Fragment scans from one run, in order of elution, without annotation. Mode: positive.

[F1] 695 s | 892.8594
619.5986|100; 593.5823|81; 857.7013|29; 591.5624|28; 621.6142|28; 827.6587|24; 647.6321|20; 875.8358|18; 577.5150|14; 549.4911|10; 575.3770|10; 605.5432|10; 845.6648|8; 323.0969|6; 875.7048|5; 369.3492|4; 563.5301|3

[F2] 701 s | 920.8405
623.5727|100; 920.8416|98; 647.5734|27; 369.3488|6; 367.3396|4

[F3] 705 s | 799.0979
411.0462|100; 217.0180|54; 605.0717|34; 799.1017|18; 587.0617|4

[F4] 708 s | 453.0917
259.0639|100; 217.0177|31; 453.0922|30

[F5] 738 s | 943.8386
943.8319|100; 59.0636|5; 881.7690|3; 926.6396|2; 781.5624|2; 839.4689|1; 749.5524|1; 881.8465|1; 926.5666|1; 883.7964|1; 840.0354|1; 779.7950|1; 749.5850|1; 926.6126|1; 908.5390|1; 907.3738|1; 883.7493|1; 883.9412|1

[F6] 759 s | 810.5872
810.5930|100; 184.0739|10; 537.4854|9; 551.5050|4; 523.4708|2; 565.5231|2; 750.5402|1; 751.5402|1; 616.1707|1; 793.5101|1; 793.5393|1; 725.5481|1; 627.5439|1

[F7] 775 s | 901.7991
901.7950|100; 602.5206|24; 604.5369|14; 601.5206|11; 603.5283|8; 884.7920|2; 884.7542|2; 737.4204|1; 599.5073|1; 721.4773|1; 600.5015|1

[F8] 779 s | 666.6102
369.3509|100; 666.6168|41

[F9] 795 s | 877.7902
578.5205|100; 604.5368|66; 577.5180|49; 603.5304|27; 576.5104|6; 817.5480|5; 860.7776|4; 580.5319|3

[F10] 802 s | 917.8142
917.8221|100; 59.0632|5; 832.5848|3; 822.4730|3; 835.6791|2; 723.4675|2; 857.5850|1; 613.9001|1; 822.5008|1; 857.4734|1; 723.6250|1

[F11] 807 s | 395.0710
201.0440|100; 395.0721|67; 335.0498|26; 232.9825|26; 269.0316|12; 140.9866|12; 59.0634|12; 195.0353|10; 313.0211|7; 293.0031|7; 314.9861|7; 98.9404|6; 219.0559|6; 334.9696|5; 201.0785|5; 336.0587|5; 233.9885|4; 334.9951|4

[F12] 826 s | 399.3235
338.9677|100; 399.3231|82; 256.9638|36; 217.0180|29; 381.3138|19; 59.0635|7; 299.1616|7; 199.0725|6; 339.1549|6; 356.9792|6; 279.0297|5; 180.9792|5; 382.3672|4; 274.9742|4; 296.2947|4; 358.1516|3; 173.0962|3

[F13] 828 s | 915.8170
915.8066|100; 721.4802|12; 59.0630|5; 721.5129|3; 808.5674|2; 253.0900|1; 721.5494|1; 195.0401|1

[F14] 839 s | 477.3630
477.3689|100; 417.0523|82; 59.0630|42; 195.0370|31; 314.9820|23; 356.9212|20; 217.0169|17; 372.9424|17; 223.0246|16; 460.2759|12; 357.0017|11; 416.9834|9; 345.0934|9; 283.2197|9; 390.9895|8; 416.9578|8; 433.0482|7; 259.0663|7

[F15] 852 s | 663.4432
663.4481|100; 607.3869|27; 495.2627|26; 551.3273|24; 439.2014|8; 455.0089|3; 469.3254|3; 383.1382|2; 469.0539|2; 587.0394|2; 195.0375|2; 605.0548|2; 327.0755|1; 217.0244|1; 411.0434|1; 259.0626|1; 603.0816|1; 603.2445|1

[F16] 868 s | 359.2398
359.2393|100; 342.0952|18; 238.9998|15; 299.0121|12; 217.0180|10; 298.9579|5; 341.3054|4; 256.9638|3; 257.9689|3; 296.9573|1; 195.0346|1; 267.2762|1; 298.8901|1; 196.9467|1; 238.9251|1; 121.0015|1; 59.0622|1; 194.9107|1

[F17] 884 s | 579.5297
579.5336|100; 195.0351|3; 385.1566|1; 217.0181|1; 519.1349|1; 239.0004|1; 385.1947|1; 519.1598|1; 385.2146|1; 59.0627|1; 253.0975|1

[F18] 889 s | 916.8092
916.8115|100; 722.5010|10; 59.0628|5; 722.4680|4; 839.4883|3; 821.4634|2; 821.4894|2; 749.4708|2; 749.4321|1; 899.5325|1; 881.5240|1; 881.5519|1; 851.5063|1; 856.5525|1; 195.0360|1

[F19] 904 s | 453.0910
259.0644|100; 453.0935|32; 217.0180|32

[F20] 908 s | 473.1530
237.0830|100; 195.0358|80; 473.1578|20; 116.9682|16; 279.0942|15; 390.9676|4; 412.9577|4

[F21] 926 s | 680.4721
663.4504|100; 607.3879|35; 551.3273|25; 495.2649|25; 680.4723|14; 439.2042|7

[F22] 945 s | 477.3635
477.3687|100; 417.0530|57; 59.0635|39; 372.9424|27; 356.9163|25; 195.0351|24; 433.0304|23; 417.1530|20; 416.9891|19; 314.9930|19; 217.0201|19; 345.0887|18; 263.0166|16; 416.9274|16; 303.0463|14; 416.9656|13; 263.0917|12; 442.3135|12

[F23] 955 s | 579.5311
579.5349|100; 195.0367|4; 239.0025|3; 385.1736|3; 519.1495|2; 385.2914|2; 253.0851|2; 385.2055|1; 519.2726|1; 519.1833|1; 253.2536|1; 59.0642|1; 562.3267|1; 519.3039|1; 414.9897|1; 57.0744|1

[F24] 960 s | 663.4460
663.4514|100; 495.2640|29; 607.3905|28; 551.3239|24; 439.2061|8; 383.1349|4; 605.0651|3; 427.0097|3; 469.3319|2; 217.0175|2; 469.0623|2; 543.1156|2; 587.0523|1; 411.0513|1; 454.9981|1; 259.0627|1; 603.2886|1; 603.0286|1

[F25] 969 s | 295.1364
237.0833|100; 195.0362|98; 116.9685|58; 134.9786|7; 295.1372|4; 196.0397|3

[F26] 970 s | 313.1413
149.0233|100; 91.0557|73; 313.1447|30; 205.0858|22; 269.0333|18; 105.0303|14; 295.0897|10; 296.1967|9; 59.0625|8; 226.9867|6; 252.9921|6; 284.0995|6; 239.0662|5; 187.0332|5; 222.1225|5; 217.0167|5; 193.0061|5; 271.9463|4

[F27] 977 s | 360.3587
360.3623|100; 163.0678|95; 145.0493|54; 127.0394|50; 325.1164|31; 85.0299|24; 119.0859|12; 343.1098|12; 217.0190|11; 289.0909|11; 240.9872|10; 105.0343|10; 300.0177|9; 97.0299|9; 268.3007|8; 69.0357|7; 259.0783|7; 180.0883|7

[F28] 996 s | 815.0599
603.0264|100; 621.0374|88; 427.0105|60; 797.0561|59; 815.0648|46; 324.9044|6; 184.0728|5; 710.9357|5; 754.8972|5; 445.0156|5; 710.8484|4; 232.9894|4; 650.8828|4; 689.0194|4; 784.9454|4; 796.8624|3

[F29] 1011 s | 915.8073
915.8091|100; 721.4927|8; 59.0623|5; 721.4540|3; 253.0877|2; 195.0358|2; 721.5770|1

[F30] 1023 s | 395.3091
201.0440|100; 232.9838|46; 335.0523|42; 293.0048|14; 59.0629|14; 195.0359|12; 334.9688|11; 140.9872|11; 269.0346|10; 250.9904|9; 148.8892|8; 314.9889|8; 294.0077|8; 219.0572|8; 233.9866|7; 98.9400|7; 353.9431|6; 265.9879|6

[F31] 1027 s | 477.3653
477.3613|100; 417.0501|60; 59.0631|34; 416.9826|33; 195.0352|23; 357.0035|21; 460.2880|17; 217.0178|17; 356.9633|17; 345.0894|15; 223.0261|12; 416.9531|12; 372.9782|11; 356.9294|10; 417.1442|9; 298.8795|9; 269.0383|8; 254.8884|8

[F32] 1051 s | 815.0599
603.0267|100; 621.0383|94; 797.0550|71; 427.0117|58; 815.0668|53; 445.0171|9; 184.0752|5; 650.9245|4; 516.9237|4; 324.9118|3

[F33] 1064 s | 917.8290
917.8207|100; 59.0635|6; 839.8399|1; 797.8606|1

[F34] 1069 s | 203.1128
101.0089|100; 82.9991|92; 143.0554|78; 143.0188|33; 203.1103|24; 161.0668|16; 101.9502|11; 111.0040|11; 119.0213|8; 185.0926|6; 167.0826|5; 155.0821|4; 59.0633|4; 125.0705|3; 161.0289|3; 125.0250|3

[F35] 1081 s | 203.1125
82.9990|100; 101.0095|94; 143.0556|78; 143.0197|34; 203.1120|25; 161.0653|16; 111.0040|16; 167.0850|11; 125.0722|11; 161.0325|10; 185.0865|8; 119.0177|7; 155.0846|6; 102.9702|5; 84.0009|5; 123.0547|4; 162.0079|4; 125.0262|4

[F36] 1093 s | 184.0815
82.9991|100; 101.0094|76; 124.0242|58; 143.0545|39; 184.0805|18; 143.0176|18; 111.0041|14; 161.0649|10; 161.0330|8; 119.0205|6; 125.1084|4; 126.0941|4; 142.0360|4

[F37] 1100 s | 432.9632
256.9647|100; 414.9554|77; 313.0106|20; 374.9355|19; 372.9351|16; 293.0100|16; 252.9632|15; 372.8417|13; 373.0121|12; 312.9188|11; 214.9527|10; 388.8878|9; 267.0114|9; 330.9419|8; 314.9897|8; 310.9124|8; 372.9753|7; 350.9575|7

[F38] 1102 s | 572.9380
572.9412|100; 392.8791|37; 414.9522|34; 256.9649|32; 390.9029|18; 452.9034|15; 512.9167|14; 372.8867|10; 408.9171|10; 492.9319|9; 470.9129|7; 274.9786|7; 452.9907|6; 390.9850|6; 434.9191|4; 330.8835|4; 256.9915|4; 374.8854|4

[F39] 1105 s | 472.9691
472.9674|100; 390.9722|89; 195.0369|81; 414.9515|69; 279.1002|50; 256.9646|33; 353.0470|25; 428.8918|23; 306.8786|20; 279.0898|19; 390.9995|19; 214.9613|17; 308.8919|16; 454.8860|16; 428.9136|16; 412.8813|15; 413.2370|15; 390.9509|15

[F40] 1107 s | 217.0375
98.9762|100; 158.0127|44; 157.0167|26; 114.9190|6; 155.0721|6; 54.9879|5; 176.0194|4; 97.9943|4

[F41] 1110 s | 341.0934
341.0968|100; 296.9576|19; 214.9533|17; 220.9423|11; 256.9627|11; 152.0633|11; 98.9751|10; 158.9965|9; 221.0233|7; 258.9702|7; 282.9767|6; 260.9592|6; 280.9246|6; 172.9456|5; 229.0435|5; 158.9047|5; 254.9374|5; 219.0156|5

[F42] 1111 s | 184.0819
82.9987|100; 101.0086|69; 124.0250|59; 143.0564|44; 111.0035|14; 143.0206|14; 161.0665|9; 184.0806|9; 142.0364|9; 126.0950|8; 119.0211|8; 125.1109|6; 101.9515|3

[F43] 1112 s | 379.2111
214.9539|100; 258.9622|37; 256.9650|25; 256.9992|14; 196.9441|13; 154.9326|11; 172.9441|8; 232.9645|8; 275.0120|7; 319.0005|7; 276.9703|7; 257.9693|4; 198.9588|4; 98.9770|4

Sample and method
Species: Homo sapiens
This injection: material: blood plasma; method: QTOF positive mode; clinical group: treatment-resistant depression; treatment: electroconvulsive therapy; time: about 3 weeks, before tenth ECT
Data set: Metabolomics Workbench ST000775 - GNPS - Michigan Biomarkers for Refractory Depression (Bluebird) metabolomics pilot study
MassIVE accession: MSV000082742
